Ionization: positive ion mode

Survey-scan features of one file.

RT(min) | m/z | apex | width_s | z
16.33 | 673.277 | 7.4e2 | 8 | -
16.34 | 638.269 | 4.8e2 | 9 | -
16.35 | 639.271 | 2.3e3 | 9 | 1
16.35 | 655.267 | 1.7e3 | 9 | 1
16.35 | 651.272 | 1.4e3 | 9 | 1
16.35 | 623.279 | 1.1e3 | 9 | 1
16.35 | 622.272 | 7.0e2 | 9 | -
16.35 | 689.273 | 4.0e2 | 9 | 1
16.35 | 671.262 | 3.7e2 | 10 | -
16.35 | 637.261 | 2.6e2 | 12 | -
16.35 | 608.523 | 2.7e2 | 7 | -
16.36 | 607.989 | 7.9e3 | 4 | -
16.37 | 621.266 | 4.4e2 | 11 | -
16.38 | 585.439 | 1.4e3 | 4 | 1
16.38 | 605.264 | 1.3e3 | 5 | -
16.39 | 926.569 | 6.6e2 | 5 | 1
16.39 | 931.525 | 4.0e2 | 6 | 1
16.45 | 587.452 | 2.6e2 | 8 | 1
16.53 | 613.476 | 2.3e2 | 6 | 1
16.59 | 345.237 | 3.3e2 | 7 | 1
16.67 | 391.271 | 1.8e3 | 5 | 1
16.67 | 149.020 | 3.2e2 | 5 | 1
16.69 | 371.306 | 8.0e2 | 4 | 1
16.76 | 147.929 | 3.1e2 | 35 | -
16.79 | 149.928 | 3.1e2 | 35 | -
16.94 | 764.517 | 2.1e3 | 4 | 1
16.94 | 769.476 | 4.7e2 | 8 | -
16.96 | 585.435 | 5.2e3 | 7 | 1
16.96 | 307.219 | 5.2e2 | 7 | -
16.96 | 792.548 | 4.5e2 | 6 | 1
16.96 | 853.390 | 3.7e2 | 8 | -
16.96 | 855.389 | 3.6e2 | 7 | 1
16.96 | 790.535 | 3.6e2 | 7 | -
16.97 | 567.431 | 6.2e2 | 5 | 1
16.97 | 335.250 | 5.3e2 | 6 | 1
17.01 | 339.334 | 1.1e3 | 5 | 1
17.02 | 785.449 | 2.4e2 | 9 | -
17.06 | 606.274 | 3.5e2 | 8 | -
17.12 | 614.476 | 6.0e2 | 17 | -
17.16 | 101.066 | 6.5e2 | 38 | -
17.17 | 557.592 | 6.3e2 | 4 | 1
17.17 | 575.602 | 4.6e2 | 4 | 1
17.17 | 959.557 | 2.4e2 | 17 | -
17.18 | 954.602 | 7.8e2 | 20 | 1
17.19 | 613.472 | 1.4e3 | 17 | -
17.30 | 149.929 | 3.3e2 | 47 | -
17.39 | 147.929 | 3.3e2 | 48 | -
17.44 | 766.534 | 1.2e3 | 4 | 1
17.45 | 587.456 | 1.6e3 | 4 | 1
17.45 | 771.493 | 2.8e2 | 4 | 1
17.49 | 797.507 | 3.1e2 | 5 | 1
17.49 | 881.421 | 2.8e2 | 4 | 1
17.50 | 613.470 | 3.2e3 | 4 | 1
17.50 | 335.250 | 5.8e2 | 4 | 1
17.50 | 595.460 | 2.6e2 | 5 | -
17.50 | 820.581 | 2.4e2 | 4 | 1
17.50 | 792.550 | 1.3e3 | 5 | 1
17.60 | 102.125 | 4.2e2 | 5 | 1
17.72 | 429.363 | 4.4e2 | 6 | -
17.80 | 853.441 | 7.0e2 | 2 | 1
17.80 | 827.401 | 5.5e2 | 2 | -
17.81 | 960.555 | 3.9e3 | 2 | 1
17.81 | 975.527 | 2.2e3 | 2 | 1
17.81 | 780.539 | 2.0e3 | 3 | 1
17.81 | 101.963 | 9.5e2 | 4 | -
17.81 | 758.555 | 8.1e2 | 3 | 1
17.81 | 732.551 | 7.4e2 | 2 | 1
17.81 | 613.471 | 7.1e2 | 4 | 1
17.81 | 754.534 | 7.0e2 | 3 | 1
17.81 | 142.989 | 6.6e2 | 3 | -
17.81 | 893.474 | 5.6e2 | 2 | -
17.81 | 114.956 | 4.6e2 | 3 | -
17.81 | 935.536 | 4.4e2 | 2 | -
17.81 | 141.986 | 4.1e2 | 2 | -
17.81 | 978.542 | 3.9e2 | 3 | -
17.81 | 968.602 | 3.9e2 | 2 | -
17.81 | 965.522 | 3.9e2 | 3 | 2
17.81 | 770.505 | 3.4e2 | 4 | -
17.81 | 944.584 | 3.0e2 | 3 | -
17.81 | 1141.421 | 2.7e2 | 2 | -
17.81 | 570.503 | 2.5e2 | 3 | -
17.82 | 497.239 | 1.3e3 | 3 | 2
17.82 | 498.239 | 8.8e2 | 3 | 2
17.82 | 250.857 | 7.3e2 | 2 | -
17.82 | 291.882 | 7.1e2 | 2 | -
17.82 | 1039.498 | 6.5e2 | 2 | 1
17.82 | 659.351 | 6.2e2 | 3 | 1
17.82 | 293.878 | 6.0e2 | 2 | -
17.82 | 117.959 | 4.8e2 | 5 | 1
17.82 | 295.877 | 2.6e2 | 2 | -
17.82 | 335.144 | 2.4e2 | 3 | -
17.82 | 372.787 | 2.3e2 | 2 | -
17.82 | 549.201 | 2.3e2 | 3 | -
17.83 | 100.505 | 1.2e3 | 5 | -
17.83 | 111.015 | 9.4e2 | 5 | -
17.83 | 145.952 | 7.1e2 | 3 | -
17.83 | 186.978 | 5.8e2 | 4 | -
17.83 | 112.015 | 5.0e2 | 5 | -
17.83 | 138.976 | 5.0e2 | 6 | -
17.83 | 101.506 | 2.8e2 | 4 | -
